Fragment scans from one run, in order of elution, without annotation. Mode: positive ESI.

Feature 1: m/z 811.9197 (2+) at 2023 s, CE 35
(666.233,10)
(666.842,10)
(680.161,30)
(680.952,56)
(722.769,7)
(723.470,13)
(728.463,8)
(736.926,73)
(737.557,100)
(788.808,23)
(789.488,7)
(794.175,12)
(802.494,5)
(1164.702,7)
(1165.616,13)
(1166.604,18)
(1222.597,7)
(1223.578,9)

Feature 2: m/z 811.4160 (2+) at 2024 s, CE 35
(666.257,15)
(679.921,17)
(680.527,47)
(722.816,12)
(723.453,6)
(728.052,5)
(736.792,100)
(737.494,38)
(788.346,15)
(789.041,9)
(793.737,10)
(802.003,5)
(1065.523,6)
(1066.490,7)
(1164.504,11)
(1165.505,15)
(1166.566,6)
(1222.545,9)

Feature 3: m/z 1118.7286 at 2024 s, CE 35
(553.315,15)
(623.454,20)
(736.919,17)
(813.286,44)
(986.744,100)
(1004.965,49)
(1058.324,13)
(1066.446,23)
(1100.493,18)

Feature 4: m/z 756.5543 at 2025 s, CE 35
(337.814,21)
(428.306,17)
(478.406,31)
(494.668,9)
(496.453,49)
(500.395,100)
(543.245,19)
(567.262,18)
(575.787,10)
(593.639,53)
(598.476,25)
(601.557,11)
(603.420,18)
(644.710,12)
(653.184,9)
(719.582,9)
(738.336,21)
(751.637,12)

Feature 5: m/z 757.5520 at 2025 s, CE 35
(248.930,40)
(255.168,47)
(419.227,39)
(445.278,29)
(468.813,25)
(479.186,36)
(496.255,43)
(500.378,58)
(502.081,22)
(503.481,25)
(521.116,100)
(598.570,25)
(616.641,54)
(635.453,28)
(645.399,21)
(721.227,63)
(731.139,20)
(738.583,34)

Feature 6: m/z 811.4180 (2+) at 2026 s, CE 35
(666.210,14)
(680.253,47)
(680.979,14)
(722.779,15)
(723.460,6)
(736.794,100)
(737.473,33)
(788.297,19)
(789.123,10)
(793.643,11)
(802.164,4)
(995.488,4)
(1065.475,5)
(1066.441,9)
(1164.639,9)
(1165.569,17)
(1166.512,7)
(1222.583,10)

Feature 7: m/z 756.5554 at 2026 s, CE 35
(426.077,20)
(448.445,22)
(478.278,40)
(496.435,100)
(500.265,51)
(501.508,12)
(502.525,13)
(556.260,34)
(563.430,14)
(569.229,15)
(573.507,11)
(615.424,11)
(616.139,14)
(676.456,23)
(709.570,22)
(712.438,17)
(737.951,20)
(738.614,14)

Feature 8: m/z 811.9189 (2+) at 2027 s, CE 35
(666.011,7)
(666.877,18)
(680.367,38)
(681.057,46)
(723.165,24)
(728.316,7)
(736.917,74)
(737.561,100)
(788.849,24)
(789.504,7)
(794.143,14)
(802.746,7)
(1066.418,9)
(1067.461,7)
(1164.505,7)
(1165.485,16)
(1166.512,21)
(1223.497,10)

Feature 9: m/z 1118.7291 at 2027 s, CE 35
(478.427,57)
(486.003,21)
(499.286,60)
(665.885,100)
(682.332,50)
(775.431,31)
(813.390,63)
(838.201,27)
(1053.075,21)
(1100.309,26)

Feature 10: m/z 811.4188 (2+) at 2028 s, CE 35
(666.251,10)
(680.275,37)
(681.042,11)
(723.010,13)
(736.944,100)
(788.476,21)
(793.642,8)
(1066.479,7)
(1164.622,7)
(1165.534,13)
(1166.524,5)
(1222.600,7)

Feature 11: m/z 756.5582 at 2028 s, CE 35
(363.364,14)
(395.933,32)
(413.419,18)
(443.039,17)
(496.520,46)
(500.559,65)
(502.272,40)
(536.857,48)
(587.167,26)
(609.231,27)
(666.076,15)
(709.827,22)
(712.729,20)
(720.144,22)
(733.227,17)
(737.462,29)
(738.432,100)
(739.482,26)

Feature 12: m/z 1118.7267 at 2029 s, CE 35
(486.464,35)
(615.965,79)
(682.379,86)
(747.487,66)
(794.453,62)
(809.147,29)
(1076.898,100)
(1083.575,39)
(1091.938,53)

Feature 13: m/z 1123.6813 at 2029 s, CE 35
(995.658,7)
(1038.715,4)
(1065.572,18)
(1066.614,100)
(1105.972,8)
(1106.662,23)

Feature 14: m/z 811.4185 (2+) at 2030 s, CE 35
(666.188,9)
(666.862,5)
(679.978,20)
(680.648,38)
(722.780,11)
(728.061,4)
(736.913,100)
(737.962,5)
(788.284,18)
(788.943,9)
(793.720,7)
(1065.601,5)
(1066.537,5)
(1164.505,6)
(1165.563,21)
(1222.486,8)

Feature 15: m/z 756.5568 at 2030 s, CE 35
(389.046,22)
(396.291,17)
(433.310,31)
(458.218,35)
(478.369,100)
(496.379,81)
(499.144,36)
(500.474,86)
(502.421,41)
(544.829,28)
(555.142,21)
(597.580,41)
(627.755,34)
(628.471,19)
(709.090,25)
(712.333,38)
(724.125,36)
(738.553,76)

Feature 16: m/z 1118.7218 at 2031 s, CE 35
(664.284,27)
(665.007,21)
(811.095,34)
(939.502,100)
(1082.036,55)
(1100.634,99)

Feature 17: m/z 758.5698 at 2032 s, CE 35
(478.489,27)
(496.362,87)
(501.143,29)
(502.400,100)
(515.238,7)
(573.647,9)
(575.453,23)
(712.108,15)
(722.371,11)
(727.282,8)
(735.646,35)

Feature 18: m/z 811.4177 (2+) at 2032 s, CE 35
(666.288,12)
(680.272,50)
(681.018,9)
(722.931,10)
(728.220,5)
(736.953,100)
(788.278,12)
(789.035,8)
(793.651,8)
(1066.492,8)
(1164.510,7)
(1165.532,15)
(1166.622,5)
(1222.518,7)

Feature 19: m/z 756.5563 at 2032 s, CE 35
(305.343,27)
(412.323,27)
(478.451,94)
(500.420,72)
(502.533,26)
(518.294,33)
(520.402,29)
(534.195,41)
(573.533,100)
(593.353,85)
(609.016,28)
(627.549,46)
(645.452,28)
(649.388,39)
(691.670,44)
(702.391,66)
(737.816,36)
(738.570,32)

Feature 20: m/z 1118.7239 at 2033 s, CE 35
(682.524,58)
(794.726,100)
(1057.623,27)
(1100.267,91)

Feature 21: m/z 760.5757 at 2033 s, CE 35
(339.239,12)
(366.218,12)
(369.223,13)
(415.344,15)
(420.301,12)
(480.429,40)
(497.429,11)
(503.586,11)
(504.562,20)
(505.196,18)
(527.892,18)
(546.900,13)
(575.442,100)
(609.586,12)
(694.098,19)
(739.050,12)
(742.439,34)
(744.990,15)

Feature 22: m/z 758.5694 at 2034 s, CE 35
(478.397,70)
(495.405,6)
(496.330,55)
(502.294,100)
(520.497,14)
(561.640,15)
(573.571,34)
(575.493,39)
(604.242,10)
(632.479,6)
(735.607,25)

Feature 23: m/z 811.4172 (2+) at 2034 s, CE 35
(666.196,11)
(667.018,5)
(680.192,52)
(680.973,19)
(722.741,12)
(723.463,6)
(727.989,5)
(736.777,100)
(737.476,35)
(788.466,27)
(793.693,12)
(802.006,6)
(1065.514,6)
(1066.508,7)
(1164.558,8)
(1165.549,19)
(1166.592,4)
(1222.495,7)

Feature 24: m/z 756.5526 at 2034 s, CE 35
(338.307,16)
(353.781,28)
(417.500,11)
(441.222,19)
(496.559,23)
(500.794,13)
(502.417,74)
(582.309,27)
(607.848,61)
(615.480,57)
(625.722,54)
(628.242,27)
(649.166,27)
(653.273,37)
(676.676,14)
(695.376,15)
(697.406,20)
(738.418,100)

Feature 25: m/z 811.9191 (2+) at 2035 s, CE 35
(666.174,5)
(666.927,12)
(680.140,23)
(680.949,35)
(723.192,13)
(728.478,6)
(736.581,31)
(737.490,100)
(788.810,17)
(789.453,6)
(794.094,11)
(794.933,6)
(1066.363,6)
(1067.572,7)
(1164.682,9)
(1165.495,9)
(1166.473,14)
(1223.552,8)

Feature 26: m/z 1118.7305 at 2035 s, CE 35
(357.214,40)
(599.284,27)
(652.506,64)
(665.011,39)
(666.118,14)
(700.166,46)
(794.510,13)
(938.275,13)
(963.126,42)
(1087.051,42)
(1091.090,100)
(1099.922,58)

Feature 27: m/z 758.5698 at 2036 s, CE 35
(281.171,28)
(287.074,31)
(443.716,7)
(478.724,22)
(496.544,100)
(502.341,60)
(525.240,24)
(538.473,15)
(555.376,20)
(604.209,24)
(611.500,11)
(709.309,29)
(741.534,13)
(752.954,27)

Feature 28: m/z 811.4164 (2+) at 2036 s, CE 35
(666.382,16)
(680.247,54)
(680.985,17)
(722.999,12)
(727.924,6)
(736.778,100)
(737.487,40)
(788.273,16)
(789.087,10)
(793.714,14)
(802.141,6)
(1065.512,4)
(1066.435,7)
(1164.590,11)
(1165.501,22)
(1166.600,6)
(1221.738,4)
(1222.662,6)

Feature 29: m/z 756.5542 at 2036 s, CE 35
(426.519,30)
(494.265,16)
(496.360,100)
(499.776,57)
(500.433,92)
(594.468,22)
(609.473,17)
(615.616,20)
(628.663,19)
(631.045,11)
(635.029,33)
(638.626,39)
(667.296,11)
(682.096,22)
(684.835,18)
(697.493,15)
(709.920,30)
(738.693,70)

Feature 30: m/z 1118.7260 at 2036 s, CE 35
(494.235,71)
(666.362,44)
(703.626,33)
(717.080,63)
(846.054,100)
(862.260,96)
(943.420,61)
(1100.541,71)

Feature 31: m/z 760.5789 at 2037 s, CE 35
(281.101,32)
(331.260,9)
(343.114,16)
(361.231,14)
(430.995,14)
(449.013,10)
(477.938,12)
(479.305,27)
(497.330,17)
(522.311,10)
(537.287,14)
(542.347,11)
(553.691,27)
(575.547,100)
(649.714,11)
(740.436,10)
(742.430,12)
(743.409,11)

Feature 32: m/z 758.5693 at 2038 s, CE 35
(249.048,16)
(322.014,25)
(327.020,7)
(478.329,94)
(496.380,82)
(502.297,100)
(503.085,10)
(547.279,9)
(573.612,11)
(574.507,9)
(575.413,42)
(738.331,14)

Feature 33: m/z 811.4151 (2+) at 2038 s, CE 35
(666.272,12)
(680.399,51)
(722.812,8)
(723.472,4)
(728.087,6)
(736.382,19)
(737.037,100)
(738.023,6)
(788.338,17)
(788.961,7)
(793.602,10)
(794.394,5)
(802.097,4)
(1066.458,6)
(1164.555,8)
(1165.478,17)
(1166.464,5)
(1222.490,8)

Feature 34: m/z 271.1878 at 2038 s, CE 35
(135.000,7)
(157.002,16)
(169.045,17)
(179.140,9)
(193.147,4)
(199.234,8)
(205.077,7)
(213.118,7)
(227.281,6)
(241.019,6)
(253.195,100)
(254.149,31)

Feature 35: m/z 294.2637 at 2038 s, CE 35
(249.108,100)

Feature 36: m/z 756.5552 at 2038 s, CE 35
(374.758,58)
(478.551,76)
(480.149,33)
(500.470,72)
(511.870,18)
(561.906,20)
(573.294,72)
(615.465,34)
(627.276,52)
(627.914,22)
(679.971,17)
(685.241,18)
(694.017,28)
(696.265,52)
(713.201,34)
(724.475,56)
(727.131,40)
(738.170,100)

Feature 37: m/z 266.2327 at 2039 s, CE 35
(166.070,5)
(202.035,12)
(238.053,33)
(249.091,100)

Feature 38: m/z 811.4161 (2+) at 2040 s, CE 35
(666.192,7)
(666.929,5)
(680.278,35)
(680.953,12)
(722.808,8)
(728.162,5)
(736.939,100)
(788.311,11)
(789.093,6)
(793.730,7)
(1066.443,5)
(1164.522,7)
(1165.529,12)
(1222.507,5)

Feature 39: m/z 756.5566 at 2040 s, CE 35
(336.098,29)
(468.943,17)
(472.199,13)
(478.402,100)
(496.467,47)
(500.289,30)
(503.242,6)
(547.528,13)
(560.864,4)
(573.504,21)
(594.205,28)
(628.301,21)
(658.071,15)
(685.216,37)
(706.968,10)
(710.817,7)
(713.254,15)
(738.132,27)

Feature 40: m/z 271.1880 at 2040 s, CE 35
(137.071,7)
(141.177,7)
(142.924,5)
(147.139,5)
(183.017,6)
(193.208,4)
(199.233,18)
(213.134,14)
(225.248,14)
(226.994,7)
(229.120,11)
(229.984,5)
(235.047,8)
(242.915,6)
(243.818,12)
(253.250,100)

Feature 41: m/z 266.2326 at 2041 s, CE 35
(202.049,15)
(203.099,4)
(237.986,31)
(249.027,100)

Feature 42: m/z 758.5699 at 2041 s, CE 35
(337.158,5)
(478.335,51)
(496.452,100)
(502.524,64)
(520.666,6)
(573.667,8)
(575.233,8)
(740.581,18)
(741.497,5)

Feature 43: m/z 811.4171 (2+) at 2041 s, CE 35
(666.201,12)
(680.384,47)
(722.857,10)
(727.973,6)
(736.925,100)
(737.900,4)
(788.291,16)
(788.915,5)
(793.660,8)
(801.953,5)
(1066.480,6)
(1164.462,7)
(1165.561,15)
(1166.564,5)
(1222.483,7)

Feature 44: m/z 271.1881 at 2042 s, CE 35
(143.132,11)
(152.965,10)
(156.829,5)
(158.181,14)
(169.128,5)
(211.193,14)
(213.163,13)
(217.057,11)
(225.214,33)
(228.035,6)
(235.137,8)
(243.162,23)
(253.162,100)

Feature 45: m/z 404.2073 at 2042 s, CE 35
(162.958,10)
(179.929,11)
(195.068,22)
(283.187,34)
(294.332,9)
(310.141,17)
(316.042,8)
(325.214,4)
(327.774,25)
(330.216,4)
(333.179,12)
(372.201,16)
(373.298,10)
(375.977,40)
(387.044,100)
(387.665,25)
(396.093,32)

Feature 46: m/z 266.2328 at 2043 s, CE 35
(167.084,5)
(202.042,23)
(238.036,40)
(249.058,100)
(257.901,5)

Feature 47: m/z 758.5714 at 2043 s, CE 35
(323.307,15)
(478.458,52)
(494.505,11)
(496.479,78)
(500.449,17)
(502.438,100)
(554.699,19)
(573.472,5)
(593.740,44)
(623.266,8)
(640.874,6)
(660.579,7)
(680.305,53)

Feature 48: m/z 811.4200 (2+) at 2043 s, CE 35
(666.225,16)
(666.970,7)
(680.212,61)
(680.961,12)
(722.800,15)
(723.563,4)
(728.654,5)
(736.776,100)
(737.574,34)
(788.683,28)
(793.616,11)
(1065.471,6)
(1066.515,9)
(1164.506,9)
(1165.511,20)
(1166.502,6)
(1221.667,5)
(1222.625,10)

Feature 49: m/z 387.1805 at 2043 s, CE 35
(119.052,40)
(127.081,41)
(137.020,13)
(145.118,7)
(203.085,5)
(223.215,7)
(233.106,34)
(245.172,9)
(263.028,77)
(265.016,30)
(281.014,100)
(369.162,12)

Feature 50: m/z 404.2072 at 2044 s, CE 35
(131.088,5)
(288.056,18)
(291.070,7)
(299.989,5)
(303.356,6)
(310.260,12)
(316.963,6)
(334.201,9)
(354.241,6)
(360.828,12)
(363.282,16)
(366.988,6)
(373.296,11)
(377.046,5)
(386.656,36)
(387.259,100)
(389.336,19)
(395.818,28)

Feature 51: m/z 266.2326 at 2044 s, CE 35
(202.038,11)
(237.926,14)
(249.064,100)
(257.898,6)

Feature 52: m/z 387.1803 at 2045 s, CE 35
(119.113,30)
(127.104,40)
(137.113,14)
(145.125,14)
(203.082,9)
(221.098,5)
(233.050,22)
(245.120,18)
(263.096,63)
(265.086,31)
(281.142,100)
(369.011,12)

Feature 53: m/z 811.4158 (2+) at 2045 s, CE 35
(666.482,13)
(680.396,55)
(722.833,11)
(723.499,6)
(728.050,8)
(736.388,11)
(737.076,100)
(788.564,23)
(793.636,10)
(802.328,5)
(1066.457,7)
(1164.513,7)
(1165.555,16)
(1166.528,6)
(1222.424,6)

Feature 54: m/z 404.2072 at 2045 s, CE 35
(164.061,28)
(229.166,24)
(229.791,9)
(243.183,16)
(265.168,29)
(265.955,24)
(266.985,25)
(282.990,51)
(315.045,20)
(318.240,46)
(323.164,52)
(349.325,17)
(372.058,43)
(385.662,9)
(387.352,100)
(390.139,29)
(394.938,30)
(396.184,6)

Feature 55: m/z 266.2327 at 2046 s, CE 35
(202.081,16)
(238.005,29)
(249.067,100)

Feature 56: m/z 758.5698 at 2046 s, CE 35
(478.381,79)
(496.433,100)
(502.395,62)
(567.667,5)
(573.381,7)
(715.475,8)

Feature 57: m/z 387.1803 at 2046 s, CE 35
(119.078,30)
(127.128,36)
(137.158,14)
(145.012,9)
(203.064,7)
(221.053,5)
(223.030,4)
(233.096,17)
(245.080,14)
(263.081,60)
(265.099,29)
(281.053,100)
(369.086,15)

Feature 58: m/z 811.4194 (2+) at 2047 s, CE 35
(666.239,10)
(680.023,18)
(680.624,39)
(722.864,9)
(728.203,6)
(736.922,100)
(737.913,6)
(788.341,14)
(789.025,7)
(793.664,8)
(1066.492,6)
(1164.650,8)
(1165.591,12)
(1166.474,5)
(1222.541,5)

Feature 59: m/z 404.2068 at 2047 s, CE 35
(127.085,14)
(167.085,4)
(180.215,22)
(236.221,11)
(242.272,13)
(258.122,12)
(284.007,7)
(303.002,19)
(305.285,23)
(320.979,11)
(359.942,6)
(361.082,17)
(386.464,100)
(387.161,54)
(396.096,59)

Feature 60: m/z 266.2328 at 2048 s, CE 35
(202.011,23)
(237.961,32)
(249.163,100)

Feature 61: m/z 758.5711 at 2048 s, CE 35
(478.276,40)
(479.679,15)
(496.284,100)
(502.383,84)
(520.332,32)
(573.472,17)
(575.067,14)
(714.859,11)
(740.684,19)

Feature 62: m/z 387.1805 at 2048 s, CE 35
(119.105,50)
(127.041,45)
(145.134,18)
(203.049,7)
(221.124,7)
(233.025,22)
(245.119,14)
(263.135,95)
(265.123,41)
(281.166,100)
(369.211,18)

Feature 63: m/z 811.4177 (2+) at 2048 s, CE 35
(665.994,5)
(666.611,8)
(680.346,50)
(722.839,11)
(736.938,100)
(737.904,6)
(788.528,17)
(793.745,10)
(1066.465,6)
(1164.474,6)
(1165.508,15)
(1222.545,6)

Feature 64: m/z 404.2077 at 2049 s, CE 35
(119.089,39)
(154.107,31)
(160.157,24)
(167.028,40)
(246.837,32)
(249.050,24)
(261.264,45)
(283.014,60)
(290.225,57)
(314.239,66)
(317.103,95)
(331.334,99)
(368.188,27)
(373.115,29)
(376.262,73)
(386.354,100)
(387.217,51)
(396.191,72)

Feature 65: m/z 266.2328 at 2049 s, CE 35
(166.061,17)
(167.133,11)
(174.044,8)
(201.964,71)
(203.109,8)
(223.007,5)
(237.917,100)
(238.917,6)
(249.217,20)

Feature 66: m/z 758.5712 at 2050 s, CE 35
(308.272,12)
(449.025,9)
(477.725,21)
(496.447,54)
(502.153,100)
(516.520,10)
(573.307,23)
(650.984,32)
(680.145,41)

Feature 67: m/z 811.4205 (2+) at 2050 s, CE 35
(666.323,13)
(680.208,38)
(681.005,16)
(722.834,9)
(727.867,5)
(736.938,100)
(738.000,7)
(788.545,17)
(793.401,4)
(794.162,7)
(1066.460,6)
(1164.575,7)
(1165.455,18)
(1222.539,7)

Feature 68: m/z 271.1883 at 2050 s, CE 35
(127.103,7)
(211.235,5)
(226.162,25)
(229.989,7)
(243.033,12)
(253.161,100)

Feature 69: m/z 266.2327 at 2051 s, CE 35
(166.154,15)
(167.018,4)
(174.025,9)
(195.221,6)
(202.120,55)
(220.102,4)
(238.027,100)
(249.188,39)

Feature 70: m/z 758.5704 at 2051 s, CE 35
(422.067,5)
(445.781,12)
(478.162,45)
(478.767,5)
(496.335,7)
(500.606,25)
(502.394,100)
(520.608,5)
(573.401,5)
(597.463,13)
(705.593,23)
(740.272,23)

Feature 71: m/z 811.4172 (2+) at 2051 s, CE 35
(666.243,13)
(680.260,55)
(680.981,18)
(722.758,15)
(723.547,5)
(728.120,5)
(736.730,100)
(737.336,40)
(738.015,7)
(788.554,25)
(793.562,10)
(794.312,7)
(1066.506,8)
(1164.624,11)
(1165.570,20)
(1166.422,8)
(1222.554,8)
(1223.489,5)

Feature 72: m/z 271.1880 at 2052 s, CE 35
(77.034,5)
(127.130,12)
(133.176,8)
(147.169,9)
(151.116,5)
(169.180,10)
(170.947,7)
(173.113,9)
(183.199,6)
(199.976,12)
(216.109,7)
(224.834,7)
(235.127,8)
(240.098,15)
(243.195,16)
(253.097,100)
(254.311,12)

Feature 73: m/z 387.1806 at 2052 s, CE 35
(119.137,23)
(127.107,28)
(137.088,6)
(145.175,10)
(203.029,4)
(232.999,19)
(245.029,11)
(263.116,45)
(265.040,25)
(281.094,73)
(296.357,29)
(297.329,100)
(369.320,9)

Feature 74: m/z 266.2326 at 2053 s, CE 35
(166.072,13)
(167.061,10)
(202.073,39)
(238.011,100)
(249.190,94)
(257.933,16)

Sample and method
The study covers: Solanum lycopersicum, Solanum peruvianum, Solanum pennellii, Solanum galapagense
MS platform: LTQ-FT (Thermo Fisher Scientific)
Sample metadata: organism: Solanum peruvianum; cultivar: LA3858; tissue: fruit
Dataset: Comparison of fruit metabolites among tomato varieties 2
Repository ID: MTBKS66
